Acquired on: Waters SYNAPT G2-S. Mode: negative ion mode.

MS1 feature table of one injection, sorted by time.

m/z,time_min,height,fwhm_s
677.238,6.06,2.5e3,20
401.180,6.06,2.1e3,62
425.143,6.06,2.1e3,32
411.201,6.12,4.5e4,17
431.227,6.12,4.4e4,17
201.113,6.12,3.8e4,17
504.193,6.12,2.2e4,17
453.175,6.12,1.6e4,17
439.159,6.12,1.5e4,13
509.237,6.12,1.5e4,42
448.160,6.12,8.0e3,25
479.188,6.12,4.8e3,17
499.214,6.12,4.6e3,17
407.191,6.12,4.6e3,20
403.159,6.12,2.6e3,34
336.148,6.12,2.6e3,17
139.113,6.12,2.4e3,20
507.147,6.12,2.1e3,13
539.248,6.20,1.8e5,12
389.217,6.20,4.9e4,12
431.191,6.20,2.9e4,16
497.237,6.20,2.0e4,24
387.201,6.20,1.4e4,16
383.152,6.20,1.4e4,12
223.095,6.20,1.0e4,24
607.235,6.20,8.7e3,24
363.166,6.20,4.6e3,34
185.118,6.20,3.6e3,20
475.217,6.20,3.1e3,29
577.225,6.20,2.8e3,37
538.233,6.20,2.1e3,46
462.176,6.26,8.2e4,12
389.181,6.26,2.8e4,17
425.180,6.26,1.3e4,16
527.284,6.26,7.4e3,41
354.101,6.26,7.1e3,12
509.274,6.26,6.4e3,17
530.163,6.26,5.6e3,29
267.123,6.26,5.2e3,12
447.222,6.26,4.6e3,41
